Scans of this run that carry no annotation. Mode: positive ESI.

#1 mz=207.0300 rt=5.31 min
165.0969:48 166.1654:7 189.2059:24 193.0047:100 194.0979:12

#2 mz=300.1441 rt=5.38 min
201.2131:5 240.1748:17 259.0329:4 264.2704:7 265.2674:4 282.0803:33 283.0598:100 284.0477:71

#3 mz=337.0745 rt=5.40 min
123.0750:10 137.0414:11 149.0419:8 165.1124:8 214.0374:10 234.2432:8 235.1212:11 248.0410:10 249.3126:8 277.2642:38 281.2326:10 283.3551:22 296.0829:10 301.1917:22 310.1136:8 319.2994:100 320.2433:12 321.0659:8

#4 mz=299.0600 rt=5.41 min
136.9161:4 199.1227:22 225.1121:7 238.8051:7 243.1686:14 255.3050:4 256.8698:8 263.1392:14 281.0930:45 282.2668:13 283.1034:100

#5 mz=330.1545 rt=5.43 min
144.9932:10 186.0943:29 187.0405:8 207.0779:100 258.1581:5 268.1755:45 269.2501:22 270.1149:5 272.0948:9 284.1642:4 289.0664:4 294.0786:5 295.1418:6 302.7119:15 311.2505:6 312.1732:11 313.2163:14

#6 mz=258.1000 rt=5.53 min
128.1228:8 156.1518:7 158.9958:6 168.1103:6 174.2072:7 175.1744:6 186.1676:11 189.9306:12 191.0308:19 197.9145:14 198.9453:32 216.1925:9 225.1555:11 239.2650:4 240.0901:97 241.2212:100

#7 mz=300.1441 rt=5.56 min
72.1024:8 110.9780:9 125.9998:8 127.9435:12 138.9673:21 156.1849:5 162.9730:5 167.9912:13 194.9304:6 209.0765:8 231.9384:11 254.2329:45 265.2617:18 269.1795:7 271.2586:6 281.1826:8 283.1737:100 284.0146:5

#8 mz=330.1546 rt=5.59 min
119.0282:5 145.0775:10 186.1034:36 207.0676:100 258.0348:5 268.2257:49 269.3253:23 272.1716:8 284.1819:5 295.1092:4 302.9138:9 312.2122:8 313.0746:16 320.8868:4

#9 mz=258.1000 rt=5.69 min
164.9635:5 177.1816:8 181.1541:5 196.1353:6 198.0233:6 199.0301:21 200.1982:10 200.9929:5 215.9998:11 223.1616:15 230.2267:18 239.2149:13 240.1021:34 241.1843:100

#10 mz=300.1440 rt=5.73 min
95.1172:8 113.0472:5 141.1110:7 148.1352:16 157.0684:10 168.0752:13 209.8392:6 214.0796:4 216.1523:6 240.1350:13 240.8553:20 247.2691:7 257.1437:7 258.1107:11 259.1154:13 282.2433:100 283.1444:44 284.1043:8

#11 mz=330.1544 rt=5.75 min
145.1123:6 186.0671:36 206.2082:9 207.0610:100 258.1351:8 268.2545:71 269.2948:28 272.1639:7 284.2926:6 285.0740:6 303.0145:9 311.2146:8 313.2445:14 320.8999:11

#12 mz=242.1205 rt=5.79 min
106.0167:8 139.0487:10 165.1389:6 169.1413:5 196.1866:11 198.0857:13 207.2257:18 213.0463:6 223.0366:5 224.2305:100 225.2307:24 232.9608:12

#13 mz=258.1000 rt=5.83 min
137.1599:6 149.1046:7 163.0752:8 180.9180:13 197.1334:6 198.1439:13 214.1365:6 216.1110:9 216.8329:6 223.1853:10 239.2259:14 241.2867:100

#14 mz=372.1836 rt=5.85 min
147.0708:7 186.1057:7 240.0970:5 260.2900:9 304.2057:4 314.2356:7 326.3429:14 344.8575:4 354.0885:18 355.1601:35 356.1037:100

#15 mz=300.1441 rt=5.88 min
106.1275:45 109.0129:11 156.0574:12 156.9565:16 168.1669:18 170.1282:22 184.2023:13 197.9112:13 218.1644:12 235.9613:19 254.1783:31 257.2507:19 258.1118:17 259.2415:14 264.8947:13 282.1756:84 283.3044:100 284.1186:13

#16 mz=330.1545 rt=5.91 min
145.0996:9 165.1116:6 186.1068:19 187.2161:9 207.0833:100 258.2158:6 268.1754:51 269.2331:21 270.2538:8 302.8419:5 311.2098:5 312.1897:20 313.2497:12

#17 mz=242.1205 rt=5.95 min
115.0659:10 121.0488:7 123.0437:14 126.1446:7 152.0497:11 153.0475:33 155.9905:9 169.0196:21 182.1580:17 183.1532:15 185.1209:16 195.8854:8 200.1510:46 206.2561:26 208.2610:10 210.1735:7 224.0979:100 225.1177:40

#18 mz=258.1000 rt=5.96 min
130.0536:5 145.1657:7 147.1850:9 168.1628:9 190.0813:7 194.1394:7 199.0927:21 216.2637:6 217.0439:6 223.2820:6 225.0815:6 240.2819:36 241.1617:100

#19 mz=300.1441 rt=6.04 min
100.0852:7 125.0590:5 168.0363:10 195.0834:7 211.0449:5 211.9453:5 219.1797:5 240.1311:28 241.0904:14 242.1534:6 258.2023:7 258.9955:17 264.1674:6 265.2678:26 268.1006:8 282.1497:90 283.1563:100 284.0495:15

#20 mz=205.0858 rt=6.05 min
104.0703:4 105.0737:4 118.9700:2 121.1010:3 138.9927:3 163.0272:3 163.0754:3 163.1120:3 164.9538:4 177.0907:4 182.0603:2 182.9655:7 184.0756:2 187.0755:6 200.8037:2 205.0859:100

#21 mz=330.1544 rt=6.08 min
145.1374:10 186.1055:38 206.2182:6 207.0685:100 255.2545:5 258.1296:9 268.2266:85 269.2512:14 270.0740:12 271.2478:12 272.1676:26 284.2005:6 295.2329:9 302.9079:8 311.2096:7 312.2598:15 313.2731:18 320.8688:8

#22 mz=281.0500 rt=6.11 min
109.1384:6 123.0829:7 149.0359:15 149.9282:10 151.0284:10 155.1749:6 181.0377:6 205.0091:27 206.1167:28 207.1294:52 211.1431:6 221.1704:18 223.1831:8 245.1158:30 245.9456:8 263.0535:100 264.1913:11 267.1363:5

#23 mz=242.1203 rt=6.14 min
80.8995:14 106.0958:8 140.0001:5 142.1455:10 156.1735:9 172.0385:5 182.1201:37 184.0586:5 189.0183:5 196.0407:25 197.8893:9 199.0872:18 199.9769:11 201.0163:16 205.9944:10 214.1421:7 224.0984:100 225.0376:30

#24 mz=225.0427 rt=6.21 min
207.0319:5 209.0288:100 211.0080:21

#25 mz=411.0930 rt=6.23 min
165.0157:8 239.1485:9 275.0443:13 279.1702:13 285.3054:7 296.1697:8 304.3365:11 308.7068:7 323.3694:12 337.3606:9 351.0729:100 355.2810:13 369.1780:41 374.8292:11 392.2639:20 393.3255:65 394.1422:12 402.3278:12

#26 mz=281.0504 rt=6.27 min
97.0982:16 122.9228:10 140.1053:10 147.1095:10 151.0843:21 183.1176:17 199.0781:17 205.1484:20 206.0824:37 207.2080:91 223.2761:22 245.1786:62 255.0794:7 262.3030:31 263.2111:100 265.0215:9 266.9421:12 268.0178:17

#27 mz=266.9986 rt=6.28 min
122.0600:5 129.0731:18 145.1045:18 179.0357:12 183.0916:35 209.9143:7 227.9254:100 237.9211:43 250.9702:6

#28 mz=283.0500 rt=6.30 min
266.0203:1 267.0164:1 283.0489:100

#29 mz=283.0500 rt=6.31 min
119.0503:6 119.9911:8 132.9994:17 135.0952:4 141.0840:4 177.0970:15 179.0592:5 195.2336:14 209.1562:6 221.2292:9 241.2351:5 256.9087:5 264.1800:16 265.2419:100 267.0550:65 268.0005:6 269.0946:11

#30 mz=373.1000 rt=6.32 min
266.9991:8 267.9997:7 268.9959:41 283.0484:6 285.0096:19 286.0091:16 287.0069:84 301.0610:6 341.0366:4 357.0675:100

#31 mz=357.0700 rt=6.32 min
227.9257:2 266.9988:8 267.9680:7 267.9990:12 268.9957:23 285.0096:20 286.0098:26 287.0067:54 316.8575:19 326.8534:11 341.0356:3 357.0674:100

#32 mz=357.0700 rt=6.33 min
265.1665:5 266.9661:20 268.0403:29 269.0646:100 271.0562:5 285.0801:11 285.9781:17 287.0560:55 339.2168:11 340.2021:7 341.1050:20

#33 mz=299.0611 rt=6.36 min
127.9465:5 164.1953:5 167.8915:5 207.0308:6 240.0331:6 250.9946:7 283.0483:100

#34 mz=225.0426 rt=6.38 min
207.0322:4 209.0290:100 211.0082:21

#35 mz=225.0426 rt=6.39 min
207.2044:6 208.9281:100 211.0930:15

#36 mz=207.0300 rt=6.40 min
165.1134:5 166.0977:1 192.0088:1 192.9805:12 207.0323:100

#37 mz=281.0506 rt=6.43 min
97.0366:20 109.0867:12 205.1187:14 206.1653:41 207.1004:22 221.0900:7 225.1808:7 234.7448:16 245.1834:70 249.2090:19 265.1014:16 267.1706:100

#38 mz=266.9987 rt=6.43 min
129.0736:23 145.1038:21 183.0916:42 192.9731:21 227.9257:100 237.9212:45 248.9771:20 249.9901:16 250.9695:20

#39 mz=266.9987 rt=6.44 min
83.0877:37 129.0908:13 134.1727:9 139.0526:4 151.1387:9 165.2055:12 176.1922:100 198.9514:6 207.2130:14 210.1354:6 211.1487:10 220.9322:11 231.2921:25 238.2064:12 247.2634:5 249.2910:99 250.2672:15 251.0334:18

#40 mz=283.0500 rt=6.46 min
89.0005:13 123.0073:24 135.0706:17 137.0122:12 168.1541:8 177.0890:26 181.2333:17 195.1719:56 209.1527:12 217.2495:12 226.1791:16 237.2603:10 239.1208:11 249.9345:8 264.1951:15 265.1873:92 266.7836:100 268.9746:22

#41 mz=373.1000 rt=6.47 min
267.0009:12 268.0002:6 268.9962:39 283.0482:10 285.0098:20 286.0092:11 287.0067:93 357.0674:100

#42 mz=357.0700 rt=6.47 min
266.9989:8 267.9684:6 267.9991:8 268.9961:23 285.0099:17 286.0103:17 287.0070:50 316.8584:13 326.8533:6 341.0365:3 357.0676:100

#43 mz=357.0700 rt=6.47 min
227.2046:5 267.0660:19 268.2433:24 269.0958:100 270.0913:5 271.1599:4 285.1179:5 286.0101:9 287.0578:44 341.1091:12

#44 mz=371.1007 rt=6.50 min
149.0448:6 266.9990:49 268.9782:4 281.0511:8 285.0098:100 299.0616:8 355.0701:82

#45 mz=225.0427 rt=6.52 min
166.9255:5 184.0049:6 192.9604:4 192.9760:5 202.0129:8 209.0292:100 211.0084:12

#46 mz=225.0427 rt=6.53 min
111.0009:5 153.0551:5 165.0545:6 207.0208:29 208.8983:100 210.9412:27

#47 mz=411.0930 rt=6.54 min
111.9999:6 159.1380:15 204.0943:7 254.2915:6 269.1172:6 271.2245:10 275.0948:13 325.9139:12 351.1314:21 353.1086:10 365.2728:7 369.1602:33 374.2050:6 375.3201:17 392.2270:23 393.2690:100 394.3543:11 402.8908:10

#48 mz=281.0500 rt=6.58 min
105.0407:10 131.0275:6 149.9773:11 150.9501:5 155.0099:5 165.0925:5 179.0864:7 193.1351:5 205.0179:17 206.0718:41 207.1455:55 221.2134:10 223.0977:7 235.2475:15 239.9808:11 245.1515:29 263.2759:100 264.0932:8

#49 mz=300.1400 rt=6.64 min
188.0003:6 210.9895:5 215.0551:7 240.0522:14 254.3201:12 258.0539:7 265.1397:15 283.0778:100 283.9977:13

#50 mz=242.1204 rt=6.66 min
111.0401:8 113.1524:12 120.0068:10 135.9684:8 166.0101:8 172.1128:9 182.0573:100 182.9452:23 184.0101:33 199.0733:24 200.2412:24 200.9252:12 205.0893:16 206.1496:8 207.2082:17 223.2592:48 224.1277:90 225.1522:38

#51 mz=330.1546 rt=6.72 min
145.0826:5 186.1335:27 187.1172:4 207.1831:99 244.1027:4 254.2537:8 268.2530:100 269.2268:22 272.2223:7 295.3640:6 312.2082:19 313.1512:20 320.8974:4

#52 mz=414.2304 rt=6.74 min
88.1228:13 284.2949:12 285.2506:10 301.1595:52 325.2578:19 327.0613:24 351.0455:11 353.3245:11 354.1411:19 357.2137:55 368.2374:11 372.4077:19 373.2220:10 379.3074:15 395.4011:48 396.2720:100 397.2852:84 405.7680:12

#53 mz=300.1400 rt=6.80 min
91.1075:13 110.0884:11 114.0033:12 123.1040:13 168.1576:17 172.0527:18 179.9863:29 195.1139:26 211.9446:9 218.0826:13 240.0147:43 244.2672:12 254.7512:13 258.2215:15 264.0612:30 282.1313:58 283.2046:100 283.8730:15

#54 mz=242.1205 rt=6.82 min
151.1547:5 164.0107:8 181.9070:18 183.0829:25 183.9268:6 185.0345:9 196.0524:7 200.1335:5 200.9326:9 207.1989:6 214.2404:6 224.0901:100 225.1389:21

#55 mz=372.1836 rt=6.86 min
354.2874:5 355.2713:13 356.0583:100

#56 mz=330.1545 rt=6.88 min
124.0189:4 145.0526:13 186.1172:28 187.1586:4 207.1011:100 245.0699:7 254.2671:4 258.1562:5 268.3094:97 269.2601:30 270.0241:8 271.0016:5 272.1782:9 295.2350:9 311.2257:9 312.2567:15 313.1999:27

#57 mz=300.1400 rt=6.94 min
105.9982:7 123.1020:5 202.9057:8 212.0831:14 222.1034:15 224.9721:5 229.2403:5 240.1977:7 254.1003:16 255.2285:7 257.8670:4 258.8994:13 264.2163:19 272.0302:7 282.2969:17 283.1228:100 284.3221:5

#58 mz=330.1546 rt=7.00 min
144.9845:10 186.0249:31 186.9381:5 207.1147:100 254.1836:6 258.2416:6 268.2468:99 269.2201:45 272.1232:10 284.3375:7 295.2472:4 311.2245:10 312.2171:15 313.2123:29

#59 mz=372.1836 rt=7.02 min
354.2860:13 355.1908:14 356.0853:100

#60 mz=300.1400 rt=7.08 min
106.0880:5 125.0061:5 147.8646:5 183.1298:5 206.0165:15 223.2635:21 236.1852:16 237.2109:6 240.0014:15 256.0844:8 259.1136:9 264.1902:13 266.1262:5 268.1830:8 276.9568:6 282.1453:100 283.0482:43 284.1313:23

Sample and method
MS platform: LTQ Velos ETD
Study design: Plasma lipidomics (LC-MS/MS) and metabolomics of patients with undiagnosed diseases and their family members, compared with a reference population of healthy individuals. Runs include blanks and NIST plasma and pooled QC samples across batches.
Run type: blank
Method: LC-MS/MS lipidomics, positive mode
Dataset: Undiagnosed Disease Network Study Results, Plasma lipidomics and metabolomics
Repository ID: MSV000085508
